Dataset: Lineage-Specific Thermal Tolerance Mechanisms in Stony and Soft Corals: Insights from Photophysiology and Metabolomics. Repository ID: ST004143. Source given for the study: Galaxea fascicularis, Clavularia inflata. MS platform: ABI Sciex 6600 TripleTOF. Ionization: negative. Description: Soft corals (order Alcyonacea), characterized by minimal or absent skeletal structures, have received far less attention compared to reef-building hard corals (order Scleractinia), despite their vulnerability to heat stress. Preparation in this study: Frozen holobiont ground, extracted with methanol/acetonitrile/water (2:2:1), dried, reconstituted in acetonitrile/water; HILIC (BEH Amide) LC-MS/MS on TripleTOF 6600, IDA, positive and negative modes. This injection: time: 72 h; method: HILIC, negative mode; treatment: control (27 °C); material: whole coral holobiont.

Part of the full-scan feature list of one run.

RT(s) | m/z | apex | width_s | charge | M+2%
111 | 315.1946 | 1.4e4 | 4 | - | -
111 | 397.1839 | 1.1e4 | 17 | 1 | 23
111 | 768.5950 | 6.6e3 | 5 | 1 | -
111 | 271.2056 | 5.6e3 | 3 | - | -
112 | 817.5699 | 1.8e4 | 7 | - | -
112 | 182.0481 | 1.8e4 | 11 | - | -
112 | 725.5255 | 1.7e4 | 16 | - | -
112 | 894.6019 | 1.4e4 | 8 | 1 | -
112 | 880.6246 | 1.2e4 | 12 | - | -
112 | 838.5815 | 1.0e4 | 5 | - | -
112 | 892.6007 | 8.6e3 | 6 | - | -
112 | 168.0143 | 6.6e3 | 11 | - | -
112 | 938.5748 | 6.2e3 | 7 | - | -
112 | 522.2740 | 4.1e3 | 12 | - | -
112 | 924.6374 | 3.5e3 | 5 | - | -
112 | 381.1894 | 3.4e3 | 27 | - | -
112 | 926.6491 | 3.0e3 | 7 | - | -
112 | 339.1822 | 2.8e3 | 15 | - | -
112 | 922.6147 | 2.6e3 | 8 | - | -
112 | 415.2038 | 2.5e3 | 9 | - | -
112 | 1037.5558 | 2.4e3 | 11 | - | -
112 | 300.0734 | 2.0e3 | 8 | - | -
113 | 883.6514 | 9.2e3 | 8 | - | -
113 | 912.5851 | 7.5e3 | 7 | - | -
113 | 884.6279 | 5.8e3 | 9 | 1 | -
113 | 219.1744 | 5.2e3 | 93 | - | -
113 | 160.0394 | 3.6e3 | 15 | - | -
113 | 223.0274 | 3.6e3 | 89 | - | -
113 | 1130.8312 | 2.4e3 | 5 | - | -
113 | 532.2901 | 2.1e3 | 5 | - | -
113 | 279.1218 | 1.9e3 | 11 | - | -
113 | 71.0137 | 1.6e3 | 14 | - | -
113 | 365.1949 | 2.2e4 | 9 | 1 | -
113 | 476.2746 | 1.8e4 | 42 | 1 | -
113 | 317.2105 | 1.5e4 | 3 | 1 | -
113 | 273.2210 | 9.5e3 | 3 | - | -
113 | 488.2660 | 6.9e3 | 5 | - | -
113 | 248.0161 | 6.6e3 | 30 | - | -
113 | 417.2237 | 4.3e3 | 3 | - | -
113 | 1102.7944 | 4.0e3 | 3 | - | -
113 | 890.5838 | 3.1e3 | 11 | 1 | -
113 | 397.2557 | 1.9e3 | 5 | - | -
114 | 762.5248 | 2.7e4 | 7 | 1 | 63
114 | 896.6147 | 2.7e4 | 8 | 1 | 76
114 | 138.0219 | 2.6e4 | 10 | 1 | 5
114 | 786.5680 | 2.6e4 | 7 | 1 | 23
114 | 152.0374 | 1.6e4 | 9 | - | -
114 | 794.5667 | 1.0e4 | 9 | 1 | -
114 | 908.5637 | 1.0e4 | 7 | - | -
114 | 681.4801 | 5.9e3 | 7 | - | -
114 | 822.5631 | 5.7e3 | 6 | 1 | -
114 | 707.4966 | 5.7e3 | 8 | 1 | -
114 | 212.0591 | 5.4e3 | 8 | - | -
114 | 245.0310 | 4.3e3 | 14 | - | -
114 | 730.4627 | 4.0e3 | 42 | - | -
114 | 709.5115 | 3.8e3 | 9 | - | -
114 | 677.3635 | 3.6e3 | 17 | - | -
114 | 768.5296 | 3.0e3 | 4 | - | -
114 | 735.5224 | 2.9e3 | 12 | - | -
114 | 848.5962 | 2.7e3 | 6 | - | -
114 | 500.2734 | 2.6e3 | 17 | - | -
114 | 460.2804 | 1.8e3 | 9 | - | -
114 | 294.0456 | 1.8e3 | 7 | - | -
114 | 256.0490 | 1.8e3 | 5 | - | -
115 | 813.5625 | 1.7e4 | 7 | - | -
115 | 811.5592 | 1.4e4 | 9 | - | -
115 | 910.5724 | 1.1e4 | 7 | 1 | -
115 | 766.5554 | 9.8e3 | 6 | 1 | -
115 | 805.5560 | 6.9e3 | 4 | - | -
115 | 474.2592 | 6.4e3 | 31 | 1 | -
115 | 879.6080 | 4.7e3 | 5 | - | -
115 | 836.5628 | 4.7e3 | 7 | 1 | -
115 | 272.0759 | 4.4e3 | 30 | - | -
115 | 740.5044 | 3.5e3 | 9 | - | -
115 | 705.4807 | 2.9e3 | 7 | - | -
115 | 760.5123 | 2.8e3 | 14 | - | -
115 | 295.0290 | 1.9e3 | 5 | - | -
115 | 252.0530 | 1.9e3 | 5 | - | -
115 | 483.1134 | 1.7e3 | 30 | - | -
115 | 816.5469 | 2.4e4 | 7 | - | -
115 | 913.5782 | 5.3e3 | 8 | 1 | -
115 | 819.4739 | 3.0e3 | 7 | 1 | -
115 | 1100.7819 | 3.0e3 | 5 | - | -
115 | 738.5240 | 3.0e3 | 7 | - | -
115 | 221.1168 | 2.2e3 | 9 | - | -
115 | 617.3527 | 2.2e3 | 10 | - | -
115 | 967.5536 | 2.1e3 | 6 | - | -
115 | 411.2346 | 2.0e3 | 22 | - | -
115 | 277.0192 | 2.0e3 | 6 | - | -
116 | 772.5531 | 2.5e4 | 7 | 1 | 36
116 | 810.5624 | 1.2e4 | 7 | - | -
116 | 909.5555 | 1.1e4 | 25 | - | -
116 | 797.5471 | 6.7e3 | 8 | - | -
116 | 167.0790 | 4.7e3 | 8 | - | -
116 | 710.5163 | 3.8e3 | 7 | 1 | -
116 | 486.2446 | 3.7e3 | 7 | - | -
116 | 902.5887 | 3.7e3 | 8 | - | -
116 | 835.5786 | 3.5e3 | 10 | - | -
116 | 906.5774 | 3.4e3 | 6 | - | -
116 | 380.2493 | 2.2e3 | 5 | - | -
116 | 297.1836 | 2.1e3 | 3 | - | -
117 | 267.1242 | 1.0e4 | 14 | - | -
117 | 862.5759 | 6.7e3 | 7 | - | -
117 | 148.0066 | 3.7e3 | 28 | - | -
117 | 942.6054 | 3.2e3 | 4 | - | -
117 | 888.5739 | 3.1e3 | 7 | 1 | -
117 | 137.0600 | 3.0e3 | 24 | - | -
117 | 863.5681 | 2.9e3 | 6 | - | -
117 | 734.5093 | 2.8e3 | 17 | - | -
117 | 972.5453 | 2.8e3 | 7 | - | -
117 | 838.5618 | 2.6e4 | 6 | - | -
117 | 992.5569 | 1.9e4 | 31 | - | -
117 | 465.3146 | 1.9e4 | 32 | 1 | -
117 | 860.6015 | 1.5e4 | 9 | - | -
117 | 843.5696 | 1.1e4 | 8 | - | -
117 | 861.5875 | 9.8e3 | 7 | - | -
117 | 485.2350 | 8.9e3 | 8 | - | -
117 | 155.0703 | 5.8e3 | 6 | - | -
117 | 185.0447 | 5.6e3 | 39 | - | -
117 | 796.5474 | 5.5e3 | 10 | - | -
117 | 807.5660 | 5.5e3 | 6 | - | -
117 | 835.5665 | 4.5e3 | 7 | - | -
117 | 940.5899 | 4.3e3 | 6 | 1 | -
117 | 784.5563 | 4.3e3 | 7 | - | -
117 | 679.4654 | 4.0e3 | 7 | 1 | -
117 | 849.5750 | 4.0e3 | 8 | - | -
117 | 183.1020 | 3.5e3 | 11 | - | -
117 | 208.0463 | 3.3e3 | 28 | - | -
117 | 682.4844 | 2.4e3 | 7 | - | -
117 | 267.0704 | 2.3e3 | 16 | - | -
117 | 409.2199 | 2.1e3 | 15 | - | -
117 | 741.5029 | 1.6e3 | 6 | - | -
117 | 372.1464 | 1.5e3 | 3 | - | -
118 | 832.5835 | 1.9e4 | 12 | 1 | 35
118 | 844.5885 | 1.6e4 | 7 | - | -
118 | 801.5452 | 1.5e4 | 5 | - | -
118 | 462.2954 | 1.4e4 | 32 | - | -
118 | 815.5593 | 1.2e4 | 5 | - | -
118 | 929.5226 | 9.4e3 | 24 | 1 | -
118 | 619.3685 | 8.4e3 | 9 | - | -
118 | 846.5967 | 8.2e3 | 10 | - | -
118 | 323.0167 | 5.6e3 | 11 | - | -
118 | 739.4260 | 5.5e3 | 10 | - | -
118 | 242.1744 | 5.5e3 | 6 | - | -
118 | 509.4529 | 3.1e3 | 13 | - | -
118 | 905.5246 | 2.7e3 | 9 | - | -
118 | 648.4564 | 2.7e3 | 16 | - | -
118 | 1046.5648 | 2.6e3 | 7 | - | -
118 | 155.0378 | 2.0e3 | 8 | - | -
118 | 681.3464 | 2.0e3 | 6 | - | -
118 | 747.5035 | 1.9e3 | 4 | - | -
118 | 646.4405 | 1.6e3 | 9 | - | -
119 | 87.0085 | 1.4e4 | 23 | - | -
119 | 94.9805 | 6.5e3 | 38 | - | -
119 | 206.9894 | 3.7e3 | 18 | - | -
119 | 979.5502 | 2.2e3 | 4 | - | -
120 | 804.6004 | 2.7e4 | 6 | 1 | -
120 | 800.5652 | 2.4e4 | 3 | 1 | -
120 | 798.5577 | 2.0e4 | 6 | 1 | -
120 | 483.2686 | 9.8e3 | 11 | 1 | -
120 | 264.0712 | 1.6e3 | 5 | - | -
121 | 667.2005 | 2.8e4 | 27 | - | -
121 | 816.5653 | 2.4e4 | 7 | 1 | -
121 | 815.5421 | 1.6e4 | 4 | - | -
121 | 806.5797 | 9.7e3 | 11 | 1 | 45
121 | 669.2033 | 8.8e3 | 21 | - | -
121 | 772.5093 | 8.2e3 | 6 | 1 | -
121 | 317.0748 | 6.9e3 | 12 | - | -
121 | 971.5471 | 6.3e3 | 11 | - | -
121 | 989.5425 | 5.9e3 | 22 | 1 | -
121 | 190.0346 | 5.8e3 | 22 | - | -
121 | 788.5014 | 4.9e3 | 4 | - | -
121 | 847.5902 | 4.4e3 | 9 | - | -
121 | 506.2169 | 3.7e3 | 5 | - | -
121 | 912.5636 | 3.7e3 | 5 | 1 | -
121 | 1000.5757 | 3.7e3 | 7 | - | -
121 | 376.1471 | 2.2e3 | 13 | - | -
121 | 119.0165 | 2.0e3 | 23 | - | -
121 | 199.0358 | 1.6e3 | 13 | - | -
121 | 818.5810 | 2.1e4 | 7 | 1 | 34
121 | 76.9698 | 1.3e4 | 47 | - | -
122 | 173.0084 | 2.8e4 | 12 | - | -
122 | 684.6082 | 2.4e3 | 3 | - | -
123 | 776.5680 | 1.3e4 | 5 | 1 | -
123 | 969.5419 | 1.3e4 | 23 | - | -
123 | 191.0189 | 1.2e4 | 20 | 1 | -
123 | 591.3372 | 1.1e4 | 12 | 1 | -
123 | 527.2058 | 9.9e3 | 6 | 1 | -
123 | 527.2515 | 6.8e3 | 13 | - | -
123 | 233.0235 | 6.6e3 | 18 | - | -
123 | 999.5585 | 6.2e3 | 19 | 1 | -
123 | 794.5513 | 6.0e3 | 7 | - | -
123 | 656.5781 | 5.7e3 | 5 | - | -
123 | 1130.5634 | 4.6e3 | 7 | 1 | 42
123 | 226.0120 | 4.3e3 | 20 | - | -
123 | 302.0322 | 3.4e3 | 8 | - | -
123 | 930.5304 | 3.3e3 | 7 | - | -
123 | 289.0290 | 2.8e3 | 5 | - | -
123 | 438.1596 | 2.7e3 | 6 | - | -
123 | 368.2778 | 2.4e3 | 11 | - | -
123 | 258.0240 | 2.4e3 | 10 | - | -
123 | 155.0430 | 2.3e3 | 10 | - | -
123 | 946.5388 | 2.2e3 | 10 | - | -
123 | 782.5428 | 2.1e3 | 6 | - | -
123 | 256.9866 | 1.9e3 | 7 | - | -
123 | 213.0068 | 1.9e3 | 11 | - | -
123 | 656.3352 | 1.8e3 | 7 | - | -
123 | 437.0746 | 1.8e3 | 12 | - | -
123 | 492.3056 | 2.2e4 | 11 | 1 | -
123 | 175.0238 | 1.4e4 | 13 | - | -
123 | 967.5166 | 1.1e4 | 13 | 1 | -
123 | 607.1788 | 8.2e3 | 16 | - | -
123 | 793.5376 | 6.6e3 | 11 | - | -
123 | 348.0350 | 4.9e3 | 8 | - | -
123 | 945.5237 | 4.2e3 | 5 | - | -
123 | 316.0484 | 4.1e3 | 9 | - | -
123 | 508.2321 | 3.8e3 | 5 | - | -
123 | 236.9925 | 3.8e3 | 12 | - | -
123 | 840.2135 | 3.7e3 | 7 | 1 | 39
123 | 228.9931 | 3.7e3 | 12 | - | -
123 | 622.3781 | 3.5e3 | 5 | - | -
123 | 358.1669 | 3.5e3 | 17 | - | -
123 | 970.5681 | 3.3e3 | 11 | - | -
123 | 830.5097 | 3.2e3 | 7 | - | -
123 | 540.0157 | 2.7e3 | 5 | - | -
123 | 228.0060 | 2.6e3 | 15 | - | -
123 | 208.9851 | 2.5e3 | 13 | - | -
123 | 635.3082 | 2.5e3 | 7 | - | -
123 | 775.5277 | 2.5e3 | 7 | - | -
123 | 780.1939 | 2.4e3 | 7 | 1 | -
123 | 142.9980 | 2.0e3 | 18 | - | -
123 | 598.2624 | 2.0e3 | 6 | - | -
123 | 356.1514 | 1.7e3 | 16 | - | -
123 | 253.0300 | 1.7e3 | 7 | - | -
123 | 508.3006 | 1.6e3 | 3 | - | -
123 | 481.4233 | 1.6e3 | 3 | - | -
123 | 372.1468 | 1.5e3 | 4 | - | -
124 | 969.5264 | 1.3e4 | 5 | 1 | 52
124 | 232.0272 | 1.3e4 | 9 | - | -
124 | 174.0037 | 1.2e4 | 9 | - | -
124 | 235.0020 | 1.2e4 | 9 | - | -
124 | 226.9949 | 1.1e4 | 14 | - | -
124 | 637.3242 | 1.1e4 | 9 | 1 | -
124 | 518.0321 | 9.2e3 | 6 | 1 | -
124 | 744.4776 | 8.8e3 | 5 | 1 | -
124 | 254.0131 | 8.4e3 | 11 | - | -
124 | 260.0220 | 7.2e3 | 9 | - | -
124 | 691.0475 | 5.2e3 | 5 | 1 | -
124 | 608.1808 | 5.2e3 | 17 | 1 | -
124 | 207.9832 | 4.7e3 | 7 | - | -
124 | 1104.5473 | 4.6e3 | 6 | 1 | -
124 | 141.0166 | 4.5e3 | 16 | - | -
124 | 236.0037 | 4.0e3 | 9 | - | -
124 | 670.1981 | 4.0e3 | 10 | - | -
124 | 364.0351 | 3.1e3 | 6 | - | -
124 | 385.0110 | 3.0e3 | 6 | - | -
124 | 762.5537 | 2.9e3 | 5 | - | -
124 | 870.6168 | 2.7e3 | 10 | - | -
124 | 908.5429 | 2.6e3 | 10 | - | -
124 | 1046.5552 | 2.4e3 | 5 | - | -
124 | 261.0229 | 2.3e3 | 9 | - | -
124 | 211.9994 | 2.3e3 | 9 | - | -
124 | 257.0762 | 2.1e3 | 7 | - | -
124 | 159.9874 | 2.0e3 | 7 | - | -
124 | 209.9810 | 2.0e3 | 5 | - | -
124 | 123.9015 | 1.9e3 | 15 | - | -
124 | 610.3031 | 1.9e3 | 5 | - | -
124 | 400.0508 | 1.7e3 | 3 | - | -
124 | 137.0242 | 1.6e3 | 13 | - | -
124 | 952.5814 | 1.6e3 | 8 | - | -
124 | 440.1367 | 1.6e3 | 5 | - | -
124 | 429.9981 | 1.5e3 | 5 | - | -
125 | 685.4865 | 1.1e4 | 5 | 1 | 14
125 | 924.5584 | 8.3e3 | 10 | 1 | -
125 | 490.2900 | 5.4e3 | 7 | 1 | -
125 | 226.0331 | 4.4e3 | 11 | - | -
125 | 363.0293 | 3.8e3 | 7 | - | -
125 | 943.5495 | 3.2e3 | 10 | - | -
125 | 289.0267 | 3.0e3 | 12 | - | -
125 | 190.0169 | 3.0e3 | 9 | - | -
125 | 729.2965 | 2.8e3 | 10 | - | -
125 | 581.0283 | 2.5e3 | 5 | - | -
125 | 947.5377 | 2.5e3 | 8 | - | -
125 | 754.0401 | 2.0e3 | 4 | - | -
125 | 966.5447 | 1.8e3 | 6 | - | -
125 | 953.5909 | 1.8e3 | 7 | - | -
125 | 138.0552 | 1.8e3 | 3 | - | -
125 | 169.0010 | 1.7e3 | 10 | - | -
125 | 733.3699 | 1.7e3 | 6 | - | -
125 | 176.0313 | 1.5e3 | 11 | - | -
125 | 148.0611 | 1.5e3 | 10 | - | -
125 | 668.2023 | 1.5e4 | 22 | - | -
125 | 79.9572 | 1.2e4 | 10 | - | -
125 | 1073.5604 | 2.1e3 | 8 | - | -
126 | 609.2935 | 5.0e3 | 6 | - | -
126 | 554.2743 | 2.6e3 | 19 | - | -
126 | 183.0069 | 1.9e3 | 5 | - | -
127 | 923.5531 | 1.5e4 | 10 | - | -
127 | 728.2941 | 9.0e3 | 8 | - | -
127 | 188.0012 | 1.9e3 | 7 | - | -
127 | 940.5741 | 1.8e3 | 5 | - | -
127 | 173.1170 | 1.7e3 | 10 | - | -
127 | 934.5621 | 2.3e3 | 6 | - | -
127 | 898.6278 | 2.0e3 | 7 | - | -
127 | 951.5788 | 2.0e3 | 10 | - | -
128 | 895.5240 | 1.6e4 | 8 | 1 | 27
128 | 465.2779 | 6.4e3 | 4 | - | -
128 | 577.3036 | 6.2e3 | 7 | - | -
128 | 430.3864 | 3.8e3 | 4 | - | -
128 | 893.5087 | 3.7e3 | 8 | - | -
128 | 1005.5718 | 3.3e3 | 10 | - | -
128 | 317.0491 | 2.7e3 | 15 | - | -
128 | 863.5953 | 1.7e3 | 3 | - | -
128 | 546.3358 | 1.6e3 | 7 | - | -
128 | 833.5713 | 1.6e4 | 6 | - | -
128 | 892.5949 | 3.4e3 | 3 | - | -
128 | 627.2801 | 2.9e3 | 7 | 1 | -
128 | 477.2819 | 2.3e3 | 7 | - | -
129 | 317.0520 | 3.0e3 | 8 | - | -
129 | 575.2870 | 2.2e3 | 4 | - | -
129 | 494.3200 | 1.9e3 | 6 | - | -
130 | 791.5642 | 1.9e4 | 5 | 1 | -
130 | 789.5475 | 8.7e3 | 5 | - | -
130 | 622.3687 | 4.2e3 | 8 | - | -
130 | 402.3563 | 2.7e3 | 3 | - | -
130 | 379.1747 | 1.5e3 | 6 | - | -
130 | 377.2312 | 2.1e4 | 14 | 1 | -
130 | 834.5746 | 9.3e3 | 6 | - | -
130 | 969.5389 | 8.2e3 | 5 | 1 | -
130 | 983.5666 | 4.4e3 | 5 | 1 | -
130 | 835.5258 | 3.9e3 | 9 | - | -
130 | 166.0540 | 3.8e3 | 8 | - | -
130 | 908.5719 | 3.6e3 | 5 | - | -
130 | 623.3547 | 2.8e3 | 17 | - | -
130 | 964.6804 | 2.0e3 | 5 | - | -
130 | 239.1277 | 1.9e3 | 23 | - | -
130 | 717.2779 | 1.6e3 | 4 | - | -
130 | 339.1805 | 1.6e3 | 6 | - | -
131 | 763.5351 | 2.6e4 | 5 | 1 | -
131 | 804.5494 | 1.7e4 | 4 | 1 | -
131 | 267.1227 | 7.8e3 | 16 | - | -
131 | 541.2598 | 5.4e3 | 8 | - | -
131 | 147.0444 | 4.7e3 | 8 | - | -
131 | 898.6208 | 4.5e3 | 4 | - | -
131 | 390.1529 | 4.2e3 | 8 | - | -
131 | 807.4874 | 4.2e3 | 5 | 1 | -
131 | 253.0959 | 3.5e3 | 11 | - | -
131 | 848.5839 | 2.8e3 | 5 | - | -
131 | 606.2732 | 2.5e3 | 10 | - | -
131 | 277.1068 | 2.5e3 | 10 | - | -
131 | 347.1367 | 2.3e3 | 8 | - | -
131 | 604.2601 | 2.1e3 | 6 | - | -
131 | 305.1739 | 1.8e3 | 5 | - | -
131 | 268.0843 | 1.6e3 | 5 | - | -
131 | 646.4411 | 1.5e3 | 5 | - | -
132 | 165.0546 | 2.1e4 | 8 | - | -
132 | 353.2308 | 2.0e4 | 12 | 1 | -
132 | 955.5380 | 1.4e4 | 6 | - | -
132 | 936.6433 | 8.9e3 | 5 | 1 | -
132 | 543.2764 | 7.4e3 | 10 | - | -
132 | 761.5204 | 7.0e3 | 4 | 1 | -
132 | 706.2820 | 4.8e3 | 5 | - | -
132 | 709.2831 | 3.6e3 | 5 | - | -
132 | 509.2834 | 3.5e3 | 8 | - | -
132 | 950.6314 | 2.6e3 | 5 | - | -
132 | 265.1068 | 2.2e3 | 10 | - | -
132 | 577.2410 | 2.1e4 | 7 | 1 | 17
132 | 699.3550 | 2.7e3 | 6 | - | -
132 | 265.1102 | 2.3e3 | 6 | - | -
132 | 536.3076 | 2.2e3 | 5 | - | -
132 | 376.1473 | 1.6e3 | 6 | - | -
133 | 936.5739 | 2.1e4 | 4 | 1 | 25
133 | 1015.5583 | 1.1e4 | 6 | 1 | -
133 | 1003.5580 | 1.7e3 | 5 | - | -
133 | 952.6551 | 1.6e3 | 5 | - | -
134 | 993.5375 | 1.5e4 | 11 | - | -
134 | 968.7130 | 1.1e4 | 4 | 1 | 20
134 | 956.5429 | 1.0e4 | 6 | - | -
134 | 797.5598 | 2.9e3 | 5 | - | -
134 | 850.4660 | 2.5e3 | 6 | - | -
134 | 917.5831 | 2.4e3 | 7 | - | -
134 | 528.2715 | 2.3e3 | 6 | - | -
134 | 710.5140 | 2.1e3 | 10 | - | -
134 | 971.6963 | 2.0e3 | 4 | - | -
134 | 967.5402 | 1.9e3 | 4 | - | -
134 | 997.5504 | 2.2e4 | 18 | 1 | -
134 | 934.5801 | 1.0e4 | 4 | 1 | -
134 | 848.5749 | 4.8e3 | 6 | 1 | -
134 | 907.5572 | 4.6e3 | 7 | - | -
134 | 762.5377 | 4.1e3 | 5 | - | -
134 | 920.6305 | 3.5e3 | 5 | - | -
134 | 638.3610 | 3.2e3 | 4 | - | -
134 | 230.1393 | 2.9e3 | 7 | - | -
134 | 664.4519 | 2.5e3 | 4 | - | -
134 | 918.6000 | 2.2e3 | 3 | - | -
134 | 544.2808 | 1.9e3 | 8 | - | -
134 | 155.0437 | 1.7e3 | 5 | - | -
134 | 482.2577 | 1.6e3 | 11 | - | -
135 | 171.1020 | 2.9e4 | 14 | 1 | -
135 | 774.5385 | 2.9e4 | 4 | 1 | -
